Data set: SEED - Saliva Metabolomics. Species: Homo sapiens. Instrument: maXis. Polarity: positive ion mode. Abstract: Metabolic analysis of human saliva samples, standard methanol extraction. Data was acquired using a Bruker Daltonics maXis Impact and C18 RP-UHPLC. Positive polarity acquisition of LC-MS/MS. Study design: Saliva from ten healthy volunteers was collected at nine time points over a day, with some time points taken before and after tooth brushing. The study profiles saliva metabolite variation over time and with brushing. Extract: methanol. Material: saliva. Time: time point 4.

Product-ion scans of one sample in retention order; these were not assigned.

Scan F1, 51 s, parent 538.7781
70.0655 17
126.0549 10
127.0867 96
128.0892 9
129.1019 19
147.0759 14
155.0815 100
156.0841 10
167.0818 6
195.1134 5
198.1236 7
226.1186 36
227.1184 6
244.1291 42
252.1332 14
283.1397 14
323.1710 5
340.1614 16
372.2219 6
409.1824 8
413.2133 9
437.1784 6
437.2138 5
451.1937 6
454.2041 7
461.7408 27
462.2417 14
462.7431 6

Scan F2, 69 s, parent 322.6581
70.0662 10
83.0603 5
84.0796 7
93.0428 5
110.0712 100
111.0751 9
123.0459 4
129.1009 5
136.0754 16
136.9312 9
152.0807 4
155.0897 5
165.0521 5
176.0808 4
176.1181 13
179.0932 5
194.0912 5
195.1169 4
204.1196 5
208.0645 4
221.1391 4
225.0995 6
228.9780 5
231.1247 13
232.1445 4
239.1136 7
267.1071 4
277.1389 5

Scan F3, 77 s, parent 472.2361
70.0651 15
110.0708 38
127.0866 12
155.0822 8
167.0920 8
181.0714 44
195.1130 7
226.1162 10
237.0330 7
245.1141 7
252.1089 12
254.1606 22
255.0392 7
257.1254 7
273.0496 8
323.1706 6
335.1444 14
362.1584 6
363.1446 7
380.1693 11
382.2181 14
394.2177 6
399.0847 11
411.2454 47
412.2464 12
417.0934 18
439.2411 100
440.2455 33

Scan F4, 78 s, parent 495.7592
70.0650 12
115.0869 4
126.0551 3
127.0866 34
128.0884 3
132.9866 13
135.0026 100
136.0053 4
147.0763 4
155.0812 42
156.0844 4
181.0720 6
197.1034 3
198.1240 4
213.1228 3
226.1187 7
244.1293 13
252.1339 5
283.1390 2
315.0662 4
340.1659 3
341.1822 2
370.1940 4
382.1804 3
418.7214 7
419.2255 4
454.2434 2
479.2388 4

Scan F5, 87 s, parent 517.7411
70.0657 6
127.0860 10
155.0823 15
195.1159 5
252.1363 5
266.1139 8
288.1161 5
315.1222 5
367.1963 9
370.6553 4
372.1607 17
372.6649 8
396.1819 5
445.2020 5
453.7072 9
454.2122 6
481.1898 6
488.2212 5
497.2311 5
506.2178 8
506.7224 5
509.2280 16
509.7302 17
510.2302 5
514.7332 25
515.2341 21
515.7370 6
517.7419 100

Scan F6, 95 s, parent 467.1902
70.0654 27
127.0855 79
155.0811 65
213.1246 39
224.0881 23
244.1287 22
252.1346 20
288.1160 95
302.1098 27
310.1765 34
311.1189 22
314.1110 20
323.1227 31
331.1217 20
332.1343 38
388.1554 22
388.6570 21
394.1553 25
403.1606 54
403.6613 39
421.1531 24
429.6743 34
435.6708 29
444.6780 67
445.1808 43
458.6780 67
459.1752 42
467.1895 100

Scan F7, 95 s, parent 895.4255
127.0860 6
155.0807 8
244.1291 13
252.1365 2
269.1596 3
323.1687 2
331.1613 5
380.1948 5
437.2154 4
454.2383 3
498.2278 3
516.2416 2
546.2181 3
548.2481 4
549.2516 2
565.2698 12
566.2761 3
617.2723 2
624.3051 2
634.2957 7
635.2822 6
652.3036 22
653.3053 8
741.3513 7
742.3510 3
877.4197 2
878.4002 4
895.4251 100

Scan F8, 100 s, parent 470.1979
70.0665 36
127.0855 43
129.1022 25
155.0806 48
244.1257 16
288.1161 100
302.1146 26
323.1255 21
324.1299 15
332.1340 53
359.1534 15
380.1572 18
388.1530 31
394.1604 18
403.1577 70
406.1617 18
420.6674 17
421.1566 19
429.6751 33
436.1724 27
444.6813 36
445.1756 18
458.6771 58
459.1752 35
459.6763 14
467.1890 55
467.6901 44
470.1967 84

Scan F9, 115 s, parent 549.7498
70.0651 13
98.0594 4
126.0528 5
127.0864 69
128.0893 10
130.0508 12
147.0760 33
155.0809 100
156.0861 7
195.1132 7
198.1234 6
226.1177 4
227.1035 14
244.1282 90
245.1313 11
252.1336 15
266.1105 4
323.1693 9
340.1619 4
419.6815 3
424.6937 3
437.1777 4
451.1916 4
472.7138 15
473.2113 7
473.7292 4
477.2426 8
528.7302 4

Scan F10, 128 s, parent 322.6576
83.0608 9
95.0578 4
110.0706 100
111.0718 8
129.1010 9
131.0490 3
136.0752 11
147.0789 4
155.0905 4
172.9495 5
176.1196 7
179.0924 4
180.0748 4
194.0933 5
195.0947 4
197.1021 6
207.0854 5
208.0742 4
222.0934 5
225.0989 12
227.1227 4
228.9755 4
231.1232 10
239.1152 6
246.9858 6
249.1133 4
275.1251 5
277.1403 4

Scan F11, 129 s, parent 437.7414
70.0651 34
98.0595 14
126.0543 19
127.0860 100
128.0889 8
129.1017 47
130.0494 4
130.1051 4
147.0756 20
155.0807 79
156.0842 7
167.1172 9
172.1073 4
186.1229 36
187.1258 4
195.1119 14
227.1025 7
244.1282 70
245.1317 10
252.1333 11
283.1756 54
284.1784 9
312.1778 6
349.1853 3
360.7044 3
372.2230 5
380.2280 51
381.2310 13

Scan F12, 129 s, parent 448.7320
70.0653 25
84.0435 3
110.0704 3
126.0529 7
127.0856 100
128.0894 11
147.0756 7
155.0807 89
156.0840 8
167.1172 3
195.1109 3
244.1296 10
252.1343 6
291.1430 8
292.1241 3
305.1564 3
323.1702 10
343.1722 5
349.1881 4
371.6944 4
388.1944 23
389.1863 11
402.2099 9
420.2211 12
420.7245 3
421.2247 5
448.7300 8

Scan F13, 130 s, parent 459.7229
127.0861 42
155.0808 52
244.1291 15
257.1095 20
271.1069 24
280.1193 30
310.1750 12
335.1534 100
335.6515 62
336.1517 14
344.1610 24
344.6604 25
369.6802 12
370.1809 16
383.6795 28
392.6860 14
425.1986 24
425.6900 14
434.2045 44
434.7046 30
435.2115 17
448.2023 45
448.7026 39
451.2107 18
456.7137 49
457.2157 36
457.7173 16
459.7221 94

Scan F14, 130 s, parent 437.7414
70.0651 36
84.0808 4
98.0597 14
126.0545 21
127.0861 100
128.0892 9
129.1016 48
130.0494 4
130.1051 4
147.0759 20
155.0808 81
156.0839 8
167.1174 9
172.1075 4
186.1230 38
187.1258 4
195.1120 13
227.1018 6
244.1285 73
245.1314 10
252.1335 12
283.1758 58
284.1790 10
312.1781 6
349.1862 3
372.2239 5
380.2281 52
381.2313 13

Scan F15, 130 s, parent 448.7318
70.0650 26
126.0549 7
127.0861 100
128.0903 10
129.1019 3
130.0481 4
147.0766 8
155.0804 72
156.0833 9
167.1176 3
195.1096 4
244.1256 5
252.1334 7
291.1425 8
292.1258 9
323.1682 10
343.1722 4
371.6928 6
372.1946 4
380.2244 3
388.1931 24
389.1840 11
390.1824 4
394.2043 5
402.2101 9
420.2212 17
421.2212 4
448.7350 4

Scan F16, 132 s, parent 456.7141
70.0635 26
115.0868 23
127.0852 60
129.1014 83
155.0801 41
186.1231 34
226.1180 38
244.1290 55
257.1072 18
267.1174 15
280.1197 44
283.1393 23
283.1763 21
335.1534 100
335.6550 48
336.1543 25
344.1589 32
344.6653 15
383.6779 26
384.1853 15
392.6809 26
425.1949 28
434.2029 61
434.7066 32
435.2055 17
448.2010 44
448.7027 34
456.7132 51

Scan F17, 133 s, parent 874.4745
127.0854 3
155.0806 13
195.1118 2
234.1217 1
244.1293 4
252.1331 9
253.1342 2
283.1758 4
349.1851 7
350.1887 2
372.2215 1
380.2264 10
381.2293 2
406.2102 1
477.2802 18
478.2821 4
503.2562 2
526.2959 2
623.3492 8
624.3508 3
631.3525 14
632.3541 4
720.3990 15
721.4037 6
722.4050 1
817.4461 1
857.4574 1
874.4741 100

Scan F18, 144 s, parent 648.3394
70.0645 8
129.1005 18
136.0590 5
157.1057 5
167.1156 5
195.1102 6
225.0960 14
244.1253 5
245.1110 100
246.1140 13
266.1098 5
274.1566 21
283.1740 13
288.1528 35
322.6824 12
336.6791 41
337.1818 21
337.6828 5
380.2245 19
381.1942 38
382.1978 8
385.2056 13
385.7079 6
477.2772 11
526.2877 13
526.7869 6
624.3308 6
648.3391 58

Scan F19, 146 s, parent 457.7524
70.0645 34
98.0588 50
126.0533 66
127.0561 6
129.1005 47
130.0481 8
147.0743 26
155.0793 9
167.1155 29
186.1215 31
195.1101 36
196.1120 6
227.0995 8
244.1259 100
245.1287 13
252.1317 7
283.1731 66
284.1761 12
312.1752 36
312.6766 14
360.7007 28
361.2021 13
372.2196 6
380.2245 72
381.2277 18
409.2264 16
409.7281 10
429.2394 6

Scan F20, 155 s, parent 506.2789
70.0648 38
98.0589 52
110.0698 22
126.0535 87
127.0845 11
129.1006 38
147.0742 30
155.0799 16
167.1161 36
186.1217 24
195.0863 14
195.1103 64
213.1216 12
227.0998 12
244.1267 100
245.1283 14
283.1732 60
312.1757 36
312.6774 11
360.7014 34
361.2023 20
380.2253 80
381.2279 17
409.2276 29
409.7275 15
457.7539 20
458.2527 15
477.2765 30

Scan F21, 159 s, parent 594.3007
70.0646 30
98.0592 18
105.0651 30
126.0535 43
127.0854 52
129.1012 38
155.0800 82
167.1165 22
186.1220 22
195.1111 38
216.0963 52
245.1113 100
252.1324 26
266.1117 19
273.1169 32
283.1742 58
311.1329 16
349.1834 14
361.1936 24
380.2259 84
381.2286 21
409.7207 27
410.2216 16
458.2465 31
458.7484 18
477.2770 35
527.2772 25
574.3303 18

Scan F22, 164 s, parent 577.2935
70.0633 11
98.0573 6
126.0510 12
127.0827 68
128.0855 5
155.0769 100
156.0798 9
167.1135 7
195.1071 12
213.1167 10
224.1323 4
226.1115 6
252.1270 24
349.1774 11
354.6824 9
403.2083 23
403.7099 12
451.7331 14
452.2334 9
454.2291 5
479.2216 5
483.2552 4
496.2488 4
500.2579 29
500.7592 17
501.2612 5
551.2786 7
577.2861 4

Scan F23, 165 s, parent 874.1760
70.0632 17
126.0515 34
127.0830 22
129.0983 16
138.0512 13
155.0773 27
195.1075 20
204.0811 23
214.1242 13
226.1123 27
244.1227 31
252.1264 12
283.1320 17
283.1690 17
380.2194 37
477.2668 22
504.2329 16
536.5830 15
599.2831 12
608.2983 31
608.7982 17
663.3055 17
663.8088 12
755.8466 36
756.3480 27
756.8505 15
871.0909 12
874.1753 100

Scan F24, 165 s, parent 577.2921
70.0630 16
98.0576 9
115.0839 6
126.0509 16
127.0827 73
129.0982 9
155.0768 100
156.0799 9
167.1131 9
195.1070 15
203.0964 8
213.1171 9
224.1326 6
226.1121 12
244.1218 14
252.1266 25
283.1321 8
283.1672 7
349.1766 10
354.6828 10
380.2157 9
403.2077 20
403.7089 8
451.7298 10
452.2355 5
500.2564 19
500.7587 15
551.2765 6

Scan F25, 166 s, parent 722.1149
70.0634 26
98.0567 11
126.0512 28
127.0827 71
129.0984 26
147.0716 17
155.0768 100
156.0799 10
167.1125 17
186.1179 10
195.1070 22
198.1171 7
226.1119 28
244.1221 85
245.1242 13
252.1265 30
266.1060 10
283.1314 18
283.1689 25
349.1765 14
380.2181 49
381.2213 9
477.2671 26
574.3162 11
623.3318 14
639.3040 9
683.5964 7
720.3781 10

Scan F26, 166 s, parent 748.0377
70.0636 21
98.0573 13
101.0685 8
110.0680 8
126.0510 31
127.0828 68
129.0983 25
155.0766 100
156.0797 7
167.1130 13
186.0803 7
186.1186 7
195.1068 23
198.1170 9
226.1118 29
244.1219 23
252.1263 26
266.1052 14
283.1321 18
283.1686 14
323.1638 7
341.1717 14
349.1761 11
380.1853 9
380.2173 26
381.2210 6
477.2612 10
728.3397 6

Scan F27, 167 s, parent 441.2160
70.0629 24
84.0422 46
101.0677 18
115.0454 14
127.0829 20
129.0622 18
130.0465 100
147.0720 56
155.0766 37
168.0720 34
183.1440 28
186.0816 26
195.1073 14
212.1341 13
241.0759 64
243.1007 15
257.1180 15
258.1020 31
265.1244 14
266.1059 76
280.1947 13
283.1334 52
284.1359 14
308.1891 14
363.1581 13
365.2085 14
372.1438 14
439.2559 15

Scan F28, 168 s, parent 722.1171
70.0634 37
98.0576 14
115.0831 14
126.0515 38
127.0830 78
129.0986 38
147.0727 17
155.0770 100
156.0812 9
157.0936 11
167.1131 19
186.1177 10
195.1075 37
198.1191 15
226.1129 45
244.1229 79
252.1275 32
266.1053 16
283.1325 33
283.1696 32
311.1271 10
349.1781 13
380.2190 58
381.2234 12
477.2667 26
574.3152 10
623.3358 10
662.3404 12

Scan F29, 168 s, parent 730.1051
70.0633 18
98.0572 10
115.0828 4
126.0510 18
127.0826 36
129.0981 8
130.0459 7
147.0719 24
155.0766 55
156.0796 5
157.0918 7
167.1126 8
185.0862 7
186.1181 6
195.1066 16
226.1117 12
227.0959 8
244.1218 100
245.1246 13
252.1262 17
283.1319 8
283.1681 13
331.1510 16
349.1769 9
380.2166 19
477.2638 9
496.2480 8
504.2305 6

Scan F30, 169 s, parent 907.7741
70.0631 10
126.0515 12
129.0981 11
147.0721 13
155.0767 16
157.0920 30
185.0860 20
195.1067 13
226.1119 19
244.1217 100
245.1246 14
252.1263 9
283.1320 15
283.1680 19
380.2176 33
457.7444 18
458.2455 10
467.2468 9
477.2660 16
574.3164 10
598.8073 26
599.3073 15
623.3332 20
720.3817 25
762.8575 13
763.3589 11
817.4311 19
907.7736 94

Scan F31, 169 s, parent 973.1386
70.0628 9
126.0510 14
127.0827 51
147.0715 8
155.0766 100
156.0798 8
157.0919 5
167.1122 7
195.1068 15
224.1327 5
226.1117 7
244.1219 62
245.1245 6
252.1267 42
253.1298 6
283.1687 6
331.1514 15
349.1771 21
380.2187 12
446.2260 5
477.2655 6
889.4315 5
921.4473 17
921.7820 24
922.1163 17
922.4505 12
922.7850 6
973.1393 62

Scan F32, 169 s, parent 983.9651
70.0635 13
126.0512 19
127.0827 39
129.0987 10
147.0718 16
155.0770 58
157.0928 8
185.0868 8
195.1068 16
226.1120 20
244.1219 100
245.1247 12
252.1260 20
283.1324 16
283.1673 11
331.1505 18
349.1753 9
380.1853 9
380.2161 22
477.2645 14
508.2296 9
536.7307 8
585.2584 14
633.7861 10
980.4671 16
980.7964 9
981.1353 8
983.9637 41

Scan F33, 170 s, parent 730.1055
70.0633 20
98.0569 10
126.0511 18
127.0827 39
129.0981 10
130.0454 6
147.0719 24
155.0767 59
156.0795 5
157.0918 8
167.1129 8
185.0866 6
186.1185 5
195.1069 17
198.1182 5
226.1116 13
227.0968 7
244.1220 100
245.1245 12
252.1267 18
266.1067 5
283.1330 9
283.1678 12
331.1508 16
349.1768 9
380.2168 19
477.2642 9
496.2467 4

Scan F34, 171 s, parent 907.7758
70.0631 15
126.0512 16
127.0827 16
129.0986 12
147.0718 15
155.0768 25
157.0921 26
185.0869 19
195.1067 14
198.1173 9
226.1119 23
244.1219 100
245.1258 13
252.1274 11
283.1314 24
283.1682 18
380.2184 38
457.7438 14
458.2461 10
477.2675 19
574.3163 12
598.8066 22
599.3091 10
623.3313 16
720.3826 17
762.8576 12
817.4307 14
907.7742 65

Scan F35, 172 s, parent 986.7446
70.0639 21
126.0532 17
127.0846 48
129.1000 20
147.0743 16
155.0788 78
157.0946 17
167.1143 11
195.1093 19
198.1200 14
226.1150 40
244.1254 100
252.1309 24
266.1097 12
283.1356 40
283.1726 25
349.1815 11
380.2220 47
477.2729 27
558.2556 18
574.3215 15
833.3765 16
983.4822 12
983.7270 19
983.9829 25
984.2280 16
984.4800 19
986.7443 82

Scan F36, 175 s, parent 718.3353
70.0627 55
84.0409 16
98.0563 18
101.0672 20
115.0815 26
126.0495 28
127.0818 51
129.0971 33
155.0754 62
157.0912 26
167.0756 15
185.0848 21
186.1168 17
195.1050 33
198.1156 32
226.1104 100
244.1201 28
252.1255 16
266.1030 30
266.1405 25
283.1288 55
283.1644 25
284.1486 23
354.1632 21
380.1821 24
380.2147 34
482.2078 23
502.2675 16

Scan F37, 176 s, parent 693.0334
70.0626 49
84.0415 16
101.0670 14
115.0821 27
126.0498 16
127.0816 19
129.0970 34
155.0754 30
157.0911 57
185.0854 24
186.1167 19
195.1052 21
198.1158 28
226.1100 100
244.1200 32
266.1041 14
283.1299 33
283.1653 19
323.1593 14
337.1376 16
341.1695 34
354.1638 20
354.1992 14
380.1852 17
380.2116 23
451.2491 23
565.2875 14
662.3354 16

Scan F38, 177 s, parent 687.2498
70.0603 5
86.0901 7
129.0926 4
133.0511 18
136.0658 100
137.0690 8
155.0703 5
157.0859 6
226.1026 11
231.0448 7
233.0756 4
248.0701 25
249.1422 83
250.1454 14
251.0846 16
277.1346 51
278.1385 10
279.0777 29
280.0798 5
283.1199 4
392.1554 6
393.1115 4
394.0967 5
411.1213 27
412.1247 6
440.1862 7
555.2049 7
687.2488 9

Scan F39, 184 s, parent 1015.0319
70.0647 5
127.0859 18
155.0803 39
156.0828 4
195.1116 4
226.1167 10
244.1280 23
252.1330 21
297.1542 5
349.1860 10
354.1764 7
354.2061 4
365.1469 6
380.2281 4
391.1444 4
451.2643 13
548.3164 21
549.3167 6
674.3236 4
694.3856 6
791.4382 22
792.4411 7
888.3693 4
937.4939 13
937.9938 14
938.4943 9
1013.4807 13
1015.0327 100

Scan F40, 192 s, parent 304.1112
84.0804 4
86.0943 12
110.0707 28
121.0387 3
129.0995 4
136.0728 4
155.9795 4
162.0374 4
167.0531 3
176.1151 3
197.0018 7
199.0384 4
215.0152 100
215.1253 6
216.0186 10
217.0115 32
218.0142 5
225.0992 5
230.0386 33
231.0377 3
232.0331 7

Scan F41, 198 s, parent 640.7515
86.0966 6
133.0596 26
136.0742 100
137.0782 11
145.0597 5
202.0806 8
213.0474 8
221.0907 6
230.0739 7
231.0589 23
233.0899 6
248.0856 29
249.0895 5
249.1569 11
250.1158 8
251.1005 11
259.0985 5
263.1007 6
277.1531 9
278.1108 8
279.0964 17
336.1159 7
365.1433 7
377.1417 6
393.1349 6
411.1455 6
422.1649 7
490.2220 6

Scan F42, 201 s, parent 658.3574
70.0655 10
126.0542 5
167.1174 5
195.1114 7
266.1479 6
279.1322 100
280.1346 17
282.1556 5
324.2021 9
324.7020 5
330.1833 12
338.1988 36
338.7010 15
368.2029 14
372.7286 7
386.7242 36
387.2260 20
387.7256 5
435.2503 21
435.7510 10
453.2919 6
481.2855 9
483.7754 5
519.2928 6
544.2726 11
545.2786 5
578.3380 7
658.3580 8

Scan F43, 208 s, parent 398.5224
70.0661 10
93.0443 5
110.0706 100
111.0736 5
120.0799 30
155.0937 4
156.0766 4
158.0985 4
165.0771 4
179.0916 5
197.1001 5
202.1085 7
221.1025 4
225.0981 19
231.1223 12
232.1246 4
235.1145 4
241.1293 5
247.1261 5
251.1119 4
258.0963 12
275.1241 11
277.1357 6
314.1310 6
326.1353 5
362.1586 6
374.6834 4
381.1974 6

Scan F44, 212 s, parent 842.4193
70.0648 5
84.0436 3
101.0708 5
130.0489 3
147.0757 17
198.1212 3
211.1417 3
226.1165 8
227.1007 7
233.1276 8
244.1280 100
245.1314 13
261.1227 5
278.1482 4
354.1748 7
355.1602 12
372.1856 3
374.2031 3
389.1788 19
390.1855 4
454.2266 6
614.2861 4
632.3016 4
664.3621 5
728.3610 5
799.4330 3
827.4255 13
828.4265 8

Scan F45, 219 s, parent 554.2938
70.0645 24
98.0596 9
120.0796 46
126.0536 24
167.1167 16
181.1143 44
195.1113 63
219.1474 40
220.1493 8
244.1307 17
247.1408 8
264.1690 14
279.1321 83
280.1345 16
292.1642 39
341.1803 8
361.2202 14
376.1859 56
377.1881 16
389.2163 100
390.2178 22
441.2470 10
458.2735 17
473.2372 29
474.2382 10
486.2693 22
487.2707 8
538.3024 9

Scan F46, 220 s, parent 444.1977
70.0647 4
91.0535 8
110.0700 29
119.0493 7
120.0797 22
123.0445 5
136.0749 100
137.0782 18
139.0726 4
147.0431 10
155.0853 4
165.0538 17
182.0804 7
198.1118 16
212.1080 5
217.1338 6
225.0997 5
234.1326 4
249.1320 4
251.1016 4
277.1394 18
286.1404 4
294.1665 12
320.1714 4
334.1676 7
393.7047 6
406.1714 4
423.2079 9

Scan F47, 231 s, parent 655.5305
87.0542 5
110.0705 25
119.0483 12
133.0590 20
136.0748 100
137.0775 10
202.0801 7
231.0602 9
233.0891 5
247.1281 6
248.0861 6
249.1567 10
251.1024 6
258.0953 7
259.1020 4
275.1215 15
277.1552 6
278.1485 5
279.0986 5
279.1317 13
326.6739 10
376.1838 11
466.2129 6
473.2368 9
514.7515 5
570.2863 7
588.2744 8
652.3445 6

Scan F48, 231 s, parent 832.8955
70.0650 8
101.0704 5
132.0996 5
136.0756 15
155.0811 7
193.0961 14
199.1075 5
221.0902 5
227.1013 13
229.1533 100
230.1582 7
233.1273 6
244.1280 21
278.1114 5
278.1474 5
318.1465 4
335.1707 6
339.1997 5
355.1596 30
356.1620 5
389.1786 8
446.2044 5
551.2805 4
566.2778 5
583.3054 15
756.3803 4
758.3712 5
779.4227 4

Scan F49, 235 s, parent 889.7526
70.0643 5
101.0712 4
136.0749 11
147.0754 17
183.1476 6
198.1222 4
211.1444 7
226.1180 16
227.1014 11
233.1265 10
244.1276 100
245.1314 13
261.1222 12
278.1484 7
354.1743 4
355.1595 20
356.1594 4
389.1799 31
390.1837 7
486.2300 5
565.2941 5
614.2903 13
615.2889 6
632.2973 8
728.3586 5
857.4125 8
858.4108 6
886.3756 6

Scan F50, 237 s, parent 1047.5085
70.0648 3
136.0753 3
147.0753 13
211.1429 3
226.1172 10
227.1019 6
233.1268 5
244.1273 100
245.1300 12
261.1214 5
278.1480 5
279.1324 4
354.1731 4
355.1599 11
372.1830 3
374.2036 3
389.1790 20
390.1830 5
486.2321 5
614.2900 10
615.2861 3
632.3004 6
680.3224 4
680.8245 3
728.3605 4
778.3834 4
778.8810 3
857.4074 6

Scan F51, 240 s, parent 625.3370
70.0642 4
116.0693 3
120.0803 6
195.1116 3
226.1176 3
324.1984 4
338.1989 4
368.1995 2
386.7248 5
387.2268 3
393.9672 3
415.9687 2
435.2530 3
438.2319 4
475.9868 4
477.9879 5
540.0029 11
541.0079 3
558.0143 3
622.0255 100
623.0272 25
